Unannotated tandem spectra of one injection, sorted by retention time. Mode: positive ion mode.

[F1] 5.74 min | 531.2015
531.203:100 473.199:5 161.149:3 103.039:14 91.927:3 91.922:10 62.982:5 59.022:3

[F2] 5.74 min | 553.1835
553.185:100 492.946:4 372.310:4 349.418:4 162.998:5 162.168:4 128.900:4 118.971:7 103.984:5 68.000:4 62.982:17

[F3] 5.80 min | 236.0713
236.073:9 231.995:25 91.923:6 72.886:6 61.955:5 56.965:100

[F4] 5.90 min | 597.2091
597.210:100 434.413:4 263.321:4 263.289:4 162.998:6 149.851:3 147.003:6 118.972:29 103.985:9 91.924:13 75.031:4 62.982:27 61.974:7

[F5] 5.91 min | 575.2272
575.228:100 500.356:3 359.377:3 304.849:3 133.045:3 103.039:17 62.982:6 60.050:3

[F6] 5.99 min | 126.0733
126.073:4 120.981:11 111.048:1 102.970:20 96.995:2 95.016:2 94.036:1 93.037:54 84.960:72 79.021:7 77.042:1 75.026:8 71.952:11 61.011:1 58.995:2 56.965:100

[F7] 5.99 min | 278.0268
251.009:5 250.006:37 236.071:14 231.995:38 177.816:3 73.992:5 56.965:100

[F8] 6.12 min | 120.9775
120.978:54 116.966:6 105.069:4 97.008:20 95.049:5 93.037:4 86.990:5 58.995:100 57.987:5 56.965:51 55.018:30 50.015:4

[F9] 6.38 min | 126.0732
126.073:5 120.981:8 111.047:1 102.970:22 95.016:2 94.036:1 93.037:66 91.923:2 84.960:77 81.000:2 79.021:6 75.026:11 71.952:8 56.965:100

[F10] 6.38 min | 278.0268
273.023:3 250.006:37 236.071:6 231.995:35 138.989:3 126.936:3 103.047:3 73.992:4 56.965:100

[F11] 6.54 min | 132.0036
122.019:51 113.964:7 108.958:6 108.146:6 99.004:42 97.008:100 93.037:7 90.948:36 90.903:7 88.021:8 86.096:22 78.997:7 72.937:49 71.929:10 56.965:83 55.935:45 53.002:5

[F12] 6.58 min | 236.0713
236.072:13 231.996:33 91.922:8 72.937:6 56.965:100

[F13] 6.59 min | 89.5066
72.937:39 67.014:3 56.965:100 55.935:41

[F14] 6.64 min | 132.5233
122.019:36 108.958:6 99.003:10 97.008:60 93.037:22 91.057:10 90.948:11 88.021:9 86.096:21 81.000:6 79.021:6 72.937:31 56.965:100 55.935:11 51.992:4

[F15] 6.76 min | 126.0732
126.073:8 120.981:9 102.970:23 96.996:1 95.016:1 94.036:2 93.037:71 85.963:1 84.960:79 81.000:2 79.021:7 75.026:12 71.952:10 61.011:2 58.995:2 56.965:100

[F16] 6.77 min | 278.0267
273.022:7 268.017:2 255.011:12 251.008:3 250.032:1 250.006:53 237.075:2 236.071:15 232.999:4 231.995:51 213.984:3 187.028:1 149.023:3 101.932:1 92.986:3 92.002:3 80.948:1 74.975:6 73.991:4 56.965:100 55.935:1 51.023:1

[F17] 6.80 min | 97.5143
90.948:6 72.937:15 56.965:100 55.935:21

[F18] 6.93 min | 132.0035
125.961:9 122.019:70 108.958:9 99.865:7 99.003:53 97.008:100 90.948:34 88.022:12 86.096:39 78.997:10 72.937:54 71.929:14 59.931:9 56.965:30 55.935:43 50.058:7

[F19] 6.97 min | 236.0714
236.073:9 231.995:27 203.827:6 196.052:5 184.974:5 156.149:6 121.979:6 73.991:6 56.965:100

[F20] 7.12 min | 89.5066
72.937:41 69.295:5 62.393:6 56.965:100 55.935:64 50.393:5

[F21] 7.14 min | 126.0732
120.981:12 102.970:26 93.037:14 84.960:68 79.021:1 75.026:2 71.952:11 56.965:100

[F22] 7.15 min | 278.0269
273.022:4 255.011:4 250.005:40 236.072:10 231.994:36 223.178:2 170.040:2 117.073:2 91.923:5 74.975:2 73.991:5 62.953:2 56.965:100 55.935:2 51.023:3

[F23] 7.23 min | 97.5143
90.948:8 72.937:15 56.965:100 55.935:20

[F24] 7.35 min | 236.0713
236.070:9 231.995:32 112.974:6 91.922:8 72.000:6 56.965:100 55.935:7 50.902:4

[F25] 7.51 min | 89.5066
81.292:6 72.937:56 71.140:5 56.965:100 55.935:85

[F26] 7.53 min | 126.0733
120.981:15 102.970:27 93.037:8 84.960:69 71.952:12 56.965:100

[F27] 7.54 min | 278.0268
264.983:3 255.010:7 250.006:36 236.071:6 231.995:50 179.874:4 132.956:3 91.922:5 73.992:6 56.965:100

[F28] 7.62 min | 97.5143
90.948:4 74.950:2 72.937:13 56.965:100 55.935:22

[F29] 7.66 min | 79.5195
63.998:6 60.032:4 56.965:100 53.002:27

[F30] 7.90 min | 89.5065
72.937:39 57.935:5 56.965:100 55.935:56

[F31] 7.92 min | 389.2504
389.252:100 335.225:7 267.152:7 222.875:7 115.871:7 91.923:13 50.991:6

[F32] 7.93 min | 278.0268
273.021:6 255.013:3 250.006:43 236.071:10 231.995:43 73.991:5 69.018:2 56.965:100

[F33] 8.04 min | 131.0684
131.069:27 129.120:24 122.020:25 97.008:100 78.102:18 72.937:22 72.904:18 55.935:22 53.003:32 50.015:30

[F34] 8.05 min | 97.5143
90.948:7 72.937:14 56.965:100 55.935:21

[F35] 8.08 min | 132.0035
123.901:6 122.019:48 99.003:37 98.067:6 97.008:100 94.908:7 90.948:26 88.021:9 86.096:32 75.039:6 72.937:27 59.930:10 57.935:12 56.965:12 55.935:26 53.003:7

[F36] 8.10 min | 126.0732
120.981:13 102.970:21 93.037:5 84.960:58 71.952:9 56.965:100

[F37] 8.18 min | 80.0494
80.050:12 75.992:5 67.014:6 63.998:5 57.901:4 56.965:100 53.067:4 53.002:41

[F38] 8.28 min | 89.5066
72.937:53 57.935:10 56.965:78 55.935:100

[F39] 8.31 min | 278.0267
273.022:4 255.011:6 250.005:42 236.070:4 231.995:48 229.061:4 213.984:4 172.052:4 91.926:6 91.921:4 79.050:3 73.991:4 70.096:3 64.096:3 56.965:100

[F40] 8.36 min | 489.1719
485.171:1 484.167:7 466.156:3 448.146:1 444.144:3 443.141:22 426.134:1 425.130:7 407.118:4 363.185:1 345.173:2 327.164:1 213.969:6 208.964:1 195.959:5 190.953:12 172.943:7 74.975:2 56.965:100

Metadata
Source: Homo sapiens
MS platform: Q Exactive
Sample: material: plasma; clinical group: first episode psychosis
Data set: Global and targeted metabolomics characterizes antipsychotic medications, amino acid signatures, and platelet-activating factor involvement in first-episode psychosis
